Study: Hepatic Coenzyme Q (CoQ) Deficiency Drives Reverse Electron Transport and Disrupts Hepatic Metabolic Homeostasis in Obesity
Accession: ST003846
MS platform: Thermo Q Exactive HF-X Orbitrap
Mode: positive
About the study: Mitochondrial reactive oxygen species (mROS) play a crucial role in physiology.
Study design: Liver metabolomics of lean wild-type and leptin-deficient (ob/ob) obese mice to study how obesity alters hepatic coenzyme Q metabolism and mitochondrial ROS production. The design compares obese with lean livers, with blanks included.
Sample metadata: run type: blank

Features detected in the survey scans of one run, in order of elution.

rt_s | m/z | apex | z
331 | 241.000 | 1.6e4 | -
331 | 196.953 | 1.4e4 | -
331 | 352.876 | 1.2e4 | -
333 | 444.932 | 4.0e4 | -
333 | 171.960 | 2.2e4 | -
333 | 346.233 | 1.6e4 | -
333 | 284.973 | 1.1e4 | -
334 | 432.900 | 1.7e4 | -
334 | 159.008 | 1.6e4 | -
334 | 298.986 | 1.1e4 | -
335 | 185.959 | 4.1e4 | -
335 | 140.032 | 3.4e4 | -
335 | 166.052 | 3.1e4 | -
335 | 177.981 | 2.8e4 | -
335 | 145.097 | 1.7e4 | -
335 | 178.036 | 1.5e4 | -
335 | 280.904 | 1.0e4 | -
337 | 196.918 | 2.1e4 | -
337 | 259.907 | 1.8e4 | -
337 | 101.108 | 1.4e4 | -
337 | 176.997 | 1.2e4 | -
337 | 398.900 | 1.1e4 | -
337 | 114.114 | 9.3e3 | -
337 | 130.967 | 8.4e3 | -
338 | 299.971 | 3.6e4 | -
338 | 298.936 | 2.7e4 | -
338 | 166.055 | 1.8e4 | -
338 | 202.028 | 1.4e4 | -
338 | 160.000 | 1.2e4 | -
338 | 466.981 | 1.0e4 | -
339 | 202.056 | 1.3e4 | -
339 | 275.110 | 1.2e4 | -
339 | 75.101 | 9.9e3 | -
340 | 290.914 | 1.5e4 | -
340 | 221.163 | 1.4e4 | -
342 | 191.139 | 2.0e4 | -
342 | 134.118 | 1.3e4 | -
342 | 261.054 | 9.8e3 | -
342 | 154.977 | 8.4e3 | -
343 | 206.118 | 1.8e4 | -
343 | 187.991 | 1.2e4 | -
344 | 238.915 | 3.3e4 | -
344 | 175.001 | 2.9e4 | -
344 | 297.953 | 2.5e4 | -
344 | 345.980 | 1.9e4 | -
344 | 261.905 | 1.7e4 | -
344 | 550.896 | 1.3e4 | -
346 | 237.028 | 1.4e4 | -
346 | 474.910 | 1.3e4 | -
346 | 183.062 | 1.2e4 | -
346 | 229.236 | 1.1e4 | -
347 | 263.911 | 1.6e4 | -
347 | 359.125 | 1.3e4 | -
347 | 414.954 | 1.1e4 | -
348 | 438.893 | 1.6e4 | -
348 | 316.212 | 1.3e4 | -
348 | 398.900 | 1.2e4 | -
348 | 100.972 | 1.1e4 | -
350 | 468.894 | 2.5e4 | -
350 | 449.338 | 1.8e4 | -
350 | 182.975 | 1.7e4 | -
350 | 223.097 | 1.5e4 | -
350 | 322.134 | 1.4e4 | -
350 | 363.955 | 1.2e4 | -
351 | 282.950 | 2.0e4 | -
351 | 172.989 | 1.9e4 | -
351 | 329.006 | 1.7e4 | -
351 | 496.957 | 1.6e4 | -
351 | 252.928 | 1.5e4 | -
351 | 160.017 | 1.3e4 | -
351 | 261.208 | 1.1e4 | -
351 | 114.114 | 8.9e3 | -
352 | 492.855 | 1.9e4 | -
352 | 218.896 | 1.3e4 | -
352 | 236.945 | 1.2e4 | -
352 | 282.975 | 1.2e4 | -
354 | 278.956 | 4.1e4 | -
354 | 392.907 | 3.9e4 | -
354 | 164.967 | 3.7e4 | -
354 | 267.885 | 3.3e4 | -
354 | 339.963 | 3.3e4 | -
354 | 450.949 | 2.9e4 | -
354 | 139.973 | 2.8e4 | -
354 | 171.993 | 1.8e4 | -
354 | 318.948 | 1.5e4 | -
354 | 297.961 | 1.2e4 | -
355 | 281.952 | 3.5e4 | -
355 | 279.942 | 2.5e4 | -
355 | 203.996 | 1.8e4 | -
355 | 80.989 | 1.8e4 | -
355 | 140.986 | 1.6e4 | -
355 | 221.967 | 1.6e4 | -
355 | 260.906 | 1.6e4 | -
355 | 252.207 | 1.4e4 | -
355 | 235.077 | 1.4e4 | -
355 | 254.938 | 1.3e4 | -
355 | 432.900 | 1.2e4 | -
355 | 139.942 | 1.1e4 | -
355 | 261.054 | 9.0e3 | -
357 | 219.018 | 3.3e4 | -
